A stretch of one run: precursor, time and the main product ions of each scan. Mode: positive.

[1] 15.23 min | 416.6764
peak 231.161 42
peak 298.349 119
peak 313.275 48
peak 315.255 92
peak 317.249 125
peak 321.281 136
peak 335.260 519
peak 336.263 107
peak 349.276 53
peak 351.291 125
peak 353.271 84
peak 365.268 96
peak 367.286 999
peak 368.290 267
peak 369.266 142
peak 381.302 63
peak 383.318 81
peak 385.297 55
peak 391.284 43
peak 395.279 115
peak 396.283 42
peak 399.313 160
peak 400.316 41
peak 403.328 54
peak 415.045 161

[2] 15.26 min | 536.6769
peak 176.970 46
peak 239.096 55
peak 281.053 232
peak 282.052 46
peak 299.063 999
peak 300.063 206
peak 301.060 116
peak 415.039 68
peak 503.110 258
peak 504.110 88
peak 505.106 84
peak 519.142 336
peak 520.141 137
peak 521.138 84

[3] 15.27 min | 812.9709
peak 176.970 82
peak 270.856 166
peak 313.276 999
peak 314.279 172
peak 539.291 983
peak 540.295 262
peak 551.506 665
peak 552.510 223
peak 569.517 399
peak 570.520 194
peak 777.525 80

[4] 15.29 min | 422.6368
peak 215.129 246
peak 217.196 290
peak 235.207 661
peak 267.233 999
peak 268.237 191
peak 271.192 214
peak 361.310 235
peak 373.243 566
peak 387.250 130
peak 407.339 150

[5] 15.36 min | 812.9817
peak 176.970 92
peak 270.856 154
peak 313.276 998
peak 314.279 198
peak 331.286 99
peak 465.254 82
peak 539.291 999
peak 540.295 235
peak 551.506 555
peak 552.510 241
peak 569.517 365
peak 570.521 138

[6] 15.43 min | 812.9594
peak 176.970 78
peak 231.160 112
peak 245.176 246
peak 270.856 143
peak 313.276 999
peak 314.279 154
peak 331.286 88
peak 383.282 72
peak 401.292 186
peak 431.170 73
peak 465.254 106
peak 539.291 921
peak 540.295 240
peak 551.506 576
peak 552.510 212
peak 569.517 357
peak 570.521 117

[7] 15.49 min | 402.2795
peak 298.349 56
peak 303.234 138
peak 311.260 42
peak 319.265 71
peak 321.244 408
peak 322.248 84
peak 333.281 109
peak 339.255 999
peak 340.258 209
peak 351.291 120
peak 353.271 529
peak 354.274 126
peak 383.318 57
peak 385.297 72

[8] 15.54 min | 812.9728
peak 176.969 106
peak 189.113 155
peak 270.856 152
peak 271.190 80
peak 313.276 940
peak 314.279 160
peak 331.286 116
peak 539.291 999
peak 540.295 261
peak 551.506 530
peak 552.510 219
peak 569.517 368
peak 570.520 162

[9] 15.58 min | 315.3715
peak 149.133 60
peak 205.196 433
peak 206.200 60
peak 215.181 206
peak 216.184 40
peak 223.207 360
peak 224.210 60
peak 233.191 88
peak 251.202 155
peak 255.233 98
peak 269.213 50
peak 283.228 198
peak 301.239 999
peak 302.242 219

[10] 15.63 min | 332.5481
peak 176.970 50
peak 205.196 66
peak 215.181 60
peak 223.207 61
peak 255.233 52
peak 283.228 139
peak 301.239 999
peak 302.242 190

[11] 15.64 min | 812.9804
peak 176.970 82
peak 270.856 148
peak 313.275 971
peak 314.279 162
peak 331.286 110
peak 465.254 99
peak 539.291 999
peak 540.295 272
peak 551.506 587
peak 552.509 230
peak 569.517 327
peak 570.520 122

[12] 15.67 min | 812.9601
peak 270.856 150
peak 271.190 93
peak 311.260 83
peak 313.276 999
peak 314.279 109
peak 325.276 117
peak 329.271 151
peak 331.286 82
peak 335.258 111
peak 369.302 91
peak 416.340 106
peak 421.295 227
peak 437.290 195
peak 448.312 147
peak 465.253 88
peak 536.168 125
peak 539.291 973
peak 540.295 245
peak 551.506 576
peak 552.510 226
peak 569.517 365
peak 570.521 163
peak 719.552 98

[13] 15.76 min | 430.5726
peak 169.123 42
peak 201.150 56
peak 233.122 113
peak 325.276 61
peak 327.291 44
peak 331.265 91
peak 333.281 56
peak 335.258 45
peak 335.297 125
peak 349.276 325
peak 350.279 67
peak 353.307 57
peak 363.292 127
peak 365.307 216
peak 367.287 96
peak 381.302 999
peak 382.305 227
peak 397.333 146
peak 411.256 65
peak 413.328 178
peak 414.332 55
peak 415.344 70
peak 416.339 126

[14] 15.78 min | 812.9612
peak 176.969 88
peak 270.855 159
peak 313.276 840
peak 314.279 183
peak 331.265 86
peak 331.286 107
peak 349.276 159
peak 365.307 173
peak 381.302 583
peak 465.254 103
peak 539.291 999
peak 540.295 246
peak 551.506 619
peak 552.510 206
peak 569.517 393
peak 570.520 132

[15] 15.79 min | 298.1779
peak 149.133 507
peak 149.174 204
peak 163.149 494
peak 176.969 227
peak 177.165 380
peak 191.180 284
peak 247.243 999
peak 248.247 214
peak 265.254 872

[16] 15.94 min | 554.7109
peak 223.065 72
peak 298.349 86
peak 329.271 48
peak 351.253 67
peak 355.072 160
peak 355.284 66
peak 356.071 42
peak 371.103 999
peak 372.103 253
peak 372.108 84
peak 373.100 156
peak 409.295 152
peak 536.168 46

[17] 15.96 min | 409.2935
peak 176.969 24
peak 338.344 34
peak 371.103 55
peak 372.103 129
peak 373.100 82
peak 407.279 128
peak 407.315 51
peak 409.295 999

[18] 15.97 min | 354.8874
peak 176.969 749
peak 177.642 999
peak 353.268 911

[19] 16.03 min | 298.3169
peak 149.174 647
peak 176.969 794
peak 257.268 999

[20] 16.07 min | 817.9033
peak 176.969 500
peak 272.842 999
peak 409.295 676

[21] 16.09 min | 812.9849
peak 183.837 53
peak 189.840 43
peak 270.856 151
peak 271.190 65
peak 313.276 999
peak 314.279 187
peak 331.286 88
peak 465.254 90
peak 539.291 904
peak 540.295 220
peak 551.506 633
peak 552.510 230
peak 553.514 40
peak 569.517 449
peak 570.521 144
peak 777.522 59

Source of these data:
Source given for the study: environmental samples
Sample: method: laboratory 23; material: algae extract 5% in marine DOM; extract: PPL solid-phase extraction
Study: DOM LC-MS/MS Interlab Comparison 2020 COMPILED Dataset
